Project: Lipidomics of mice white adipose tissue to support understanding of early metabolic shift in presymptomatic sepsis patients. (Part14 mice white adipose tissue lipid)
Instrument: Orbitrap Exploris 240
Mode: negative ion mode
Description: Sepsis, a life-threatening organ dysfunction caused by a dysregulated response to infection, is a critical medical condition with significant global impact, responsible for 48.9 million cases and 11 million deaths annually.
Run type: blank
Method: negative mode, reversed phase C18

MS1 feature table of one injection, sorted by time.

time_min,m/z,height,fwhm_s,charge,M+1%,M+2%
4.36,931.061,2.3e5,7,1,87,39
4.36,912.016,2.2e5,7,1,74,-
4.36,929.054,2.0e5,8,-,-,-
4.36,731.065,1.9e5,5,1,71,62
4.36,948.118,1.8e5,7,-,-,-
4.36,975.967,1.8e5,4,1,88,64
4.36,792.142,1.6e5,7,-,-,-
4.36,779.114,1.4e5,9,1,70,-
4.36,928.981,1.4e5,7,-,-,-
4.36,939.013,1.3e5,6,1,61,-
4.36,950.118,1.2e5,6,1,60,-
4.36,965.991,1.1e5,5,-,-,-
4.36,985.998,1.0e5,3,1,81,-
4.36,308.908,1.0e5,54,-,-,-
4.36,976.022,1.0e5,5,-,-,-
4.37,461.116,2.4e5,6,-,-,-
4.37,973.970,1.6e5,4,1,75,-
4.38,869.009,1.8e5,7,1,73,87
4.39,908.111,4.8e5,7,1,52,-
4.39,930.059,3.7e5,7,-,-,-
4.39,910.968,1.5e5,7,-,-,-
4.39,949.118,1.3e5,7,-,-,-
4.40,803.104,1.1e6,6,1,69,60
4.40,879.120,1.5e5,6,-,-,-
4.40,787.146,1.1e5,8,-,-,-
4.40,963.992,1.1e5,5,-,-,-
4.41,875.142,9.8e5,10,1,79,57
4.41,797.126,7.4e5,10,-,-,-
4.41,799.137,6.8e5,12,1,67,-
4.41,888.011,6.6e5,9,1,56,53
4.41,791.143,3.2e5,7,-,-,-
4.41,203.074,2.2e5,8,-,-,-
4.41,823.065,1.4e5,6,-,-,-
4.41,846.011,1.2e5,7,1,49,-
4.41,873.047,1.2e5,3,1,62,-
4.41,761.148,1.1e5,7,-,-,-
4.41,926.984,1.1e5,6,-,-,-
4.41,420.841,1.1e5,29,-,-,-
4.42,820.064,1.0e6,10,-,-,-
4.42,819.066,8.1e5,8,-,-,-
4.42,203.087,5.4e5,7,-,-,-
4.42,886.013,4.9e5,9,1,76,-
4.42,828.095,4.5e5,8,1,63,65
4.42,824.145,4.4e5,5,1,57,49
4.42,722.050,3.3e5,5,-,-,-
4.42,717.104,2.2e5,10,1,70,62
4.42,756.059,1.4e5,6,1,63,-
4.42,201.071,1.4e5,5,-,-,-
4.42,653.088,1.3e5,7,1,64,-
4.42,898.038,1.2e5,5,-,-,-
4.42,858.071,1.1e5,9,-,-,-
4.42,849.044,1.1e5,10,-,-,-
4.42,797.028,1.0e5,5,-,-,-
4.43,761.996,5.5e5,6,1,41,-
4.43,834.033,3.3e5,5,1,65,65
4.43,297.047,2.9e5,5,-,-,-
4.43,723.050,2.6e5,4,1,58,-
4.43,773.026,2.5e5,5,-,-,-
4.43,719.148,2.1e5,4,1,48,48
4.43,371.066,1.8e5,5,-,-,-
4.43,739.052,1.8e5,5,1,56,-
4.43,776.972,1.7e5,5,1,51,-
4.43,844.011,1.2e5,7,-,-,-
4.43,736.003,1.1e5,5,-,-,-
4.44,1188.252,6.9e5,3,1,83,62
4.44,780.045,6.7e5,6,1,53,57
4.44,815.972,5.7e5,5,1,48,55
4.44,1097.201,5.2e5,4,1,100,109
4.44,1187.251,5.1e5,3,-,-,-
4.44,813.975,5.0e5,6,1,60,-
4.44,683.135,3.7e5,4,1,58,55
4.44,778.050,3.2e5,6,-,-,-
4.44,718.995,3.0e5,5,1,37,84
4.44,521.082,2.5e5,4,1,34,-
4.44,729.025,2.1e5,5,1,67,78
4.44,1026.162,2.0e5,3,1,98,-
4.44,1025.162,1.5e5,3,-,-,-
4.44,866.051,1.5e5,6,-,-,-
4.44,733.017,1.3e5,3,-,-,-
4.44,822.009,1.2e5,3,-,-,-
4.44,739.012,1.1e5,5,-,-,-
4.44,722.991,1.0e5,3,-,-,-
4.45,639.127,8.9e5,5,1,51,42
4.45,593.122,8.0e5,5,1,53,41
4.45,824.003,7.3e5,5,1,74,85
4.45,769.148,3.4e5,5,1,59,44
4.45,772.026,3.1e5,5,-,-,-
4.45,779.047,3.0e5,6,-,-,-
4.45,786.998,2.9e5,6,1,59,65
4.45,800.099,2.7e5,4,-,-,-
4.45,746.025,2.3e5,6,1,59,94
4.45,1332.175,1.8e5,5,1,126,-
4.45,771.108,1.8e5,5,1,41,-
4.45,805.074,1.7e5,3,-,-,-
4.45,868.049,1.5e5,6,1,41,-
4.45,565.089,1.5e5,5,-,-,-
4.45,1322.143,1.4e5,4,1,119,-
4.45,682.138,1.3e5,3,-,-,-
4.45,567.088,1.2e5,7,-,-,-
4.45,1061.292,1.1e5,3,-,-,-
